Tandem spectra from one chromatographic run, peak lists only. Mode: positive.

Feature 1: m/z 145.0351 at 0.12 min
strong (>30%): 84.9598
medium (5-30%): 122.0193 121.9661 120.9809 102.9703
weak (<5%): 99.0442 97.0079 85.9632 62.9295 56.9653

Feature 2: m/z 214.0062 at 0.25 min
strong (>30%): 214.0063 123.0917
medium (5-30%): 124.0952
weak (<5%): 196.0949 195.9955 195.1127 170.0542 155.0816 155.0316 124.0738 84.0809 72.0811 70.0655 62.9823

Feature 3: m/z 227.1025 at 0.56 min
strong (>30%): 227.1055 209.0920 191.0818 149.0710 133.0321 116.0706 70.0655
medium (5-30%): 209.1276 181.0979 163.0855 114.0661 86.0966 84.0809 84.0445

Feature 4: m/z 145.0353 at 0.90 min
strong (>30%): 122.0193 84.9598
medium (5-30%): 121.9662 120.9809 102.9703
weak (<5%): 99.0441 97.0077 86.0965 85.9635 56.9653

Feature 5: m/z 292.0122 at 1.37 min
strong (>30%): 282.0278 264.0178
medium (5-30%): 238.0394 205.0969 188.0706
weak (<5%): 283.0315 245.0396 236.0239 220.0272 163.2013 115.0500 96.9537 84.0807 60.0447

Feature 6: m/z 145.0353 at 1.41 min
strong (>30%): 122.0192 84.9598
medium (5-30%): 121.9662 120.9808 102.9703
weak (<5%): 99.0442 97.0077 85.9632 56.9653

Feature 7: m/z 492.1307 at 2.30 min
strong (>30%): 301.0723
medium (5-30%): 302.0757 263.1387 214.0477 70.0654
weak (<5%): 264.1420 229.0931 212.0667 195.0395 184.0719 167.0445 146.0687 87.0554

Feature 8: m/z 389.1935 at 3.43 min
strong (>30%): 389.1953
medium (5-30%): 362.3515 355.0808 300.3176 230.1559 149.0964 130.0666 109.0650 95.0857 86.0966 84.0810 81.0702 70.0656

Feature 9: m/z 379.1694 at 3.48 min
strong (>30%): 202.1228
medium (5-30%): 379.1709 217.1456 216.1390 203.1263
weak (<5%): 188.1080 86.0965 84.0808 81.0700

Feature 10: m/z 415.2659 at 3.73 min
strong (>30%): 415.2658
medium (5-30%): 397.2581 86.0967
weak (<5%): 397.3071 237.9176 234.2186 126.9733 107.0861 93.0696 84.0809 81.0701 79.0422 72.0811 70.0655

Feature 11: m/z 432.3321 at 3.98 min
strong (>30%): 118.0863
medium (5-30%): 432.3332

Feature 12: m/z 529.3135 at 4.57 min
strong (>30%): 529.3093 104.1071
medium (5-30%): 429.2136 184.0732
weak (<5%): 296.7766 105.1119

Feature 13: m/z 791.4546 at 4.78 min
strong (>30%): 791.4566
medium (5-30%): 678.3757 529.3750 392.7946 335.0952 333.8351 317.0833 262.3058 122.9372 86.0964 83.0231 70.0656

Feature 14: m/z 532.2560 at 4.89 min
strong (>30%): 481.2460 463.2368
medium (5-30%): 464.2450 445.2241
weak (<5%): 201.1622 55.0092

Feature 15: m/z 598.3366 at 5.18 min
strong (>30%): 208.0606 190.0499 162.0550
medium (5-30%): 180.1023
weak (<5%): 209.0636 181.1053 163.0584 146.0598

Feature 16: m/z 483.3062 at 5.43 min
strong (>30%): 483.3069
medium (5-30%): 341.1321 274.0529 228.0477 209.1147
weak (<5%): 446.6736 397.7228 163.1985 86.0962 77.8839 57.9363

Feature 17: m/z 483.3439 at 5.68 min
strong (>30%): 483.3499 437.2645
medium (5-30%): 299.2585
weak (<5%): 441.7291 438.2648 322.7708 255.8572 108.9435 98.8915 97.9402 90.9766 64.9778

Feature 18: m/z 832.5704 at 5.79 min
strong (>30%): 299.2577
medium (5-30%): 440.2766 422.2671 379.2272 300.2611 62.0605

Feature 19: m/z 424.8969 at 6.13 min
strong (>30%): 288.9214 220.9348 90.9767
weak (<5%): 351.2907 191.1069 151.0757 109.1014 105.0699 95.0856 81.0702

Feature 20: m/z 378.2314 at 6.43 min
strong (>30%): 337.2047
medium (5-30%): 355.2157 338.2088 319.1947

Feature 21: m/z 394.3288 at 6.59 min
strong (>30%): 394.3293
medium (5-30%): 335.1674
weak (<5%): 353.1761 286.8265 162.8511 141.0096 120.1323

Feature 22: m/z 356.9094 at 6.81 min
strong (>30%): 220.9348 90.9767
medium (5-30%): 288.9214

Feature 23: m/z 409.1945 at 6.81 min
strong (>30%): 341.2065
medium (5-30%): 342.2119 220.9347 90.9768
weak (<5%): 262.7305 256.9800 151.8824

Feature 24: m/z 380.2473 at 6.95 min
strong (>30%): 357.2324 339.2211 321.2098
medium (5-30%): 375.2425 340.2236 244.1338 123.0444 90.9767
weak (<5%): 361.2752 271.9277 266.8457 228.9422 67.0822 55.0048

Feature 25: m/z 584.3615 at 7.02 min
strong (>30%): 561.3480
medium (5-30%): 562.3476 543.3362
weak (<5%): 584.3548 579.3647 478.6745 438.6780 165.9723 84.9598 82.9944 59.8952

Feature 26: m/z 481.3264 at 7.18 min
strong (>30%): 481.3275
medium (5-30%): 443.2865 345.2376 318.2486 317.2449 252.2667 129.9877 90.9767
weak (<5%): 432.8486 333.7583 231.9624 89.0602 64.9780 50.0769

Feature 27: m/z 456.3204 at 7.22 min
strong (>30%): 456.3215 321.2764 184.8892
medium (5-30%): 320.8645 252.8765 90.9767
weak (<5%): 352.3376 198.8066 115.0369 64.9778

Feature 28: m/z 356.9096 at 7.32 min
strong (>30%): 220.9347 90.9767
medium (5-30%): 288.9218
weak (<5%): 124.0976

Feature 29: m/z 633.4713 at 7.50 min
strong (>30%): 337.2351
medium (5-30%): 633.4767 319.2249
weak (<5%): 544.4350 488.0645 345.0674 90.9773 81.9873 76.9145

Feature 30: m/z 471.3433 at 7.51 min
strong (>30%): 471.3436 321.2769
medium (5-30%): 456.2756 328.2273 322.2798
weak (<5%): 457.4747 457.2753 344.1873 321.3131 249.7258 225.7404 172.0494 94.0702 90.9768

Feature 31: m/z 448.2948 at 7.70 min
strong (>30%): 448.2951 299.2342
weak (<5%): 438.1703 260.2326 196.2522 176.9609 158.9645 90.9766 59.8873

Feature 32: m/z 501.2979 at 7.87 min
strong (>30%): 501.2946 372.2164 337.2120
medium (5-30%): 302.8119 90.9767 64.9777 57.0244

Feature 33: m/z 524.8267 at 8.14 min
strong (>30%): 320.8638 252.8762 184.8891
medium (5-30%): 260.2986 245.0241 98.0523 90.9766

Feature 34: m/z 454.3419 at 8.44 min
strong (>30%): 454.3426
medium (5-30%): 305.2806 172.0497
weak (<5%): 447.1110 391.1966 195.9972 182.8932 90.9765 75.0814 72.9524 63.9540

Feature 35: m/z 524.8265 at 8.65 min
strong (>30%): 320.8634 252.8765 184.8893
medium (5-30%): 336.3580 90.9769

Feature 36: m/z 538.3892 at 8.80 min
strong (>30%): 258.1851
medium (5-30%): 400.2844 372.2547 259.1891 129.9879
weak (<5%): 348.3066 283.2876 262.1208 217.1454 110.0390 94.1007 90.9768 59.9617

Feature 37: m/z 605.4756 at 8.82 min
strong (>30%): 605.4763
medium (5-30%): 321.2404 307.2238 129.9875
weak (<5%): 261.9656 259.1559 203.0997 158.9640 90.9766 64.0517

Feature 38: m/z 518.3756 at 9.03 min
strong (>30%): 473.3169 417.2543 361.1938 305.1286
medium (5-30%): 474.3185 371.1367 362.1958 249.0667 232.0009 185.8525
weak (<5%): 89.9000 85.9459
